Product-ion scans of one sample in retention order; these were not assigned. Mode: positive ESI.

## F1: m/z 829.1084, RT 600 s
88.1129:13 577.8562:7 659.9254:8 742.0095:100 766.9882:1 829.1130:69

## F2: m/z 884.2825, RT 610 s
578.8159:2 579.8219:24 580.8297:23 581.8339:9 582.8409:1 610.8618:2 610.8767:1 611.8785:15 612.8843:11 613.8891:4 614.8829:1 881.4610:1 884.2809:100

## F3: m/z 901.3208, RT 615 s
595.8525:3 596.8579:44 597.8643:23 598.8711:1 611.8787:1 612.8870:22 613.8931:11 901.3198:100

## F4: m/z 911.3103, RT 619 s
605.8449:2 606.8444:15 607.8521:17 608.8583:12 609.8702:7 610.8721:11 611.8783:10 612.8857:5 613.8892:2 911.3062:100

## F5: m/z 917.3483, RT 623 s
610.8710:1 611.8801:18 612.8846:100 613.8914:74 614.8965:12 914.4076:2 917.3439:87

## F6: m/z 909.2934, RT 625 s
603.8098:1 603.8259:2 604.8366:17 605.8422:18 606.8477:21 607.8112:1 607.8588:9 608.8629:18 609.8629:4 609.8817:2 610.8719:9 611.8816:6 612.8714:4 612.8957:1 613.8849:1 909.3027:100

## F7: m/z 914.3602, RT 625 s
608.8593:10 609.8668:89 610.8737:100 611.8792:79 612.8850:42 613.8904:16 614.8967:2 911.4131:2

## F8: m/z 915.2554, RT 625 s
609.8688:11 610.8735:96 611.8792:100 612.8849:61 613.8911:22 614.8893:3 912.4102:2 915.2514:6

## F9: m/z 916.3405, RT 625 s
609.8577:1 610.8725:6 611.8809:56 612.8871:50 613.8922:20 614.8978:2 916.3406:100

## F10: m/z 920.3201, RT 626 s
611.8785:4 612.8888:4 613.8939:31 614.8959:67 615.8978:100 616.9025:6 632.8525:4 917.4060:4

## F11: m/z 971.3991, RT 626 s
74.0991:6 846.5333:3 921.2866:30 971.3998:100

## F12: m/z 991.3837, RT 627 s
88.0769:9 100.1094:9 923.3267:10 991.3967:100

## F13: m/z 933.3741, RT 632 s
611.8828:1 612.8857:14 613.8932:9 614.8948:1 627.9072:2 628.9140:30 629.9213:16 630.9251:1 933.3724:100

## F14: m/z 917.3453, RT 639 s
611.8802:4 612.7287:1 612.8860:53 613.8925:26 614.8939:3 914.4435:1 917.3464:100

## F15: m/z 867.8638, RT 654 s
579.5365:51 580.5402:100

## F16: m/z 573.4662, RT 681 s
59.0623:24 88.1142:1 100.1128:3 261.1142:13 413.2767:20 415.2756:18 453.1799:5 453.2334:9 455.2263:15 511.2695:3 513.1827:41 513.2510:10 538.3497:10 573.4715:100

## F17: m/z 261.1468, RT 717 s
98.9759:100 99.9787:41 140.0009:22 141.0052:16 142.0355:15 158.9961:37 159.0344:9 159.9973:21 160.0359:45 180.9819:3 200.9674:3 201.0574:26 242.9700:24

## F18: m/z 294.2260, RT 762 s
100.1136:29 113.9514:100 130.9774:6 131.9618:77 132.9609:14 149.9582:13 155.9961:21 157.0468:5 161.0964:31 172.9933:16 173.9740:43 174.0068:98 203.1073:21 221.1142:24 234.0303:24 234.0638:32 249.9630:5 277.1794:36

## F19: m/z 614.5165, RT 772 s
83.0870:2 100.1133:23 238.9636:1 252.9861:2 266.9996:3 281.0156:8 295.0297:2 309.0427:1 309.0862:1 549.3065:1 549.3285:2 551.2947:1 563.3407:11 579.3762:11 597.3858:6 597.4577:2 614.5165:100

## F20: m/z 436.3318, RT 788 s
100.1140:5 149.0234:21 205.0162:7 213.9374:19 256.9687:4 263.0559:44 271.9756:60 298.9230:9 348.0304:48 391.2873:79 436.3368:100

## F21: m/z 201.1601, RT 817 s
59.9353:6 76.9339:2 87.9382:2 88.1136:10 98.9777:58 99.9802:15 100.1146:23 100.9575:38 115.9846:11 118.9427:22 142.0342:6 159.9693:100 201.1605:85

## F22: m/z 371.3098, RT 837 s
59.0631:100 88.1120:7 100.1162:4 129.0547:25 223.0391:16 244.9901:11 250.9923:17 266.9682:24 311.0519:13

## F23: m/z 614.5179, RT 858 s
83.0867:1 100.1130:21 224.9546:1 238.9674:1 252.9858:2 266.9970:3 281.0147:9 295.0333:3 297.0111:1 309.0458:2 489.0600:1 551.3008:1 563.3484:10 579.3774:15 597.3894:4 597.4556:1 614.5187:100

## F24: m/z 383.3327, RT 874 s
81.0714:1 88.1158:2 100.1135:2 154.9321:1 218.9436:1 218.9638:1 247.2396:1 256.9967:1 301.1410:5 322.9909:11 339.0067:6 383.3314:100

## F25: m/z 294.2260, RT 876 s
84.0838:3 88.1146:9 100.1120:24 105.0273:4 107.9724:2 113.9512:100 114.9496:10 130.9762:4 131.9609:56 132.9566:2 146.0011:3 155.9937:16 157.0484:9 161.0975:45 172.9873:15 173.9684:33 174.0078:83 174.0366:5 203.1075:24 216.9661:16 221.1149:3 221.1219:15 234.0303:11 234.0554:40 249.9603:18 277.1420:9 277.1767:28 294.2236:76

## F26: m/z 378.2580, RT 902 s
100.1133:14 201.0421:6 201.0520:12 255.9826:16 256.9664:79 257.9250:20 257.9685:69 279.0942:100 300.9167:7 317.9027:5 317.9505:2 317.9807:14 318.0210:9

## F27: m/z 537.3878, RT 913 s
281.0474:2 282.0530:3 326.9638:1 416.0470:1 459.1944:4 477.2030:1 504.1313:1 520.1411:2 537.3958:100

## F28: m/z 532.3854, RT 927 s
55.0245:4 89.0070:1 115.0201:3 143.0156:21 329.2163:32 515.3586:5 515.4136:100 532.3885:44

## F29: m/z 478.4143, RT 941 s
88.0770:11 88.1135:100

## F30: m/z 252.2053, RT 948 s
57.0724:1 88.1138:2 101.0597:2 102.1295:11 109.0378:8 122.0354:3 123.0443:5 126.0665:21 127.9556:6 149.0219:15 150.0256:7 150.9397:3 168.1117:40 169.0967:11 169.9645:3 191.9274:5 210.1574:23 210.9931:12 235.1679:56 252.2054:100

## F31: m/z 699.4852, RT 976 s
579.5325:20 601.5162:30 699.4940:100

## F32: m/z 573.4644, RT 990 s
59.0636:18 453.1761:3 573.4656:100

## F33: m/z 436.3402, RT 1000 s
88.1124:3 149.0237:45 169.9079:9 205.0152:3 213.9332:27 256.9675:7 263.0530:39 271.9459:4 271.9775:86 375.9672:13 376.0302:13 391.2904:36 436.3383:100

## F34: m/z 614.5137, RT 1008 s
83.0878:1 100.1133:25 224.9549:1 252.9848:2 266.9995:3 281.0130:11 295.0299:7 297.0149:1 309.0558:2 549.3275:3 551.3143:1 563.3408:11 579.3735:10 579.5363:2 597.3934:3 597.4561:2 614.5147:100

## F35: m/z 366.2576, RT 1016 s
88.0791:2 88.1129:38 100.1129:2 201.0462:14 223.1138:3 245.9246:2 254.9056:2 261.9966:4 263.0186:6 279.0932:100 296.9131:3 314.9256:3 331.9428:2 331.9593:3 348.9876:2 366.2578:7

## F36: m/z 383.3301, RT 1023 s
88.1139:1 98.9782:1 100.1117:1 198.9566:1 218.9491:3 222.9069:1 256.9658:2 256.9994:2 262.9213:1 301.1401:3 322.9334:1 322.9928:15 323.0527:1 323.1021:1 339.0012:10 383.3309:100

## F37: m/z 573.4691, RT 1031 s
59.0622:23 453.1834:21 573.4647:100

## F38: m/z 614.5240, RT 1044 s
55.0586:1 100.1133:23 252.9870:1 266.9977:3 281.0143:8 295.0302:2 549.3229:2 549.3416:2 563.3484:11 579.3707:11 597.3832:2 597.4443:3 614.5186:100

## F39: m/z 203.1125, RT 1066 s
83.0003:73 101.0099:53 101.9511:26 102.9547:3 120.9355:11 143.0209:9 143.0545:100 161.9617:20 162.0103:3 162.0310:7

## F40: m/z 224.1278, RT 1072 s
74.0979:16 77.0387:5 88.1204:35 140.1217:7 164.1233:60 165.0572:100 167.9917:32 182.1306:67

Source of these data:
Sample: run type: standard; method: reversed-phase LC-MS, positive mode, QTOF; material: lipid standards
Title: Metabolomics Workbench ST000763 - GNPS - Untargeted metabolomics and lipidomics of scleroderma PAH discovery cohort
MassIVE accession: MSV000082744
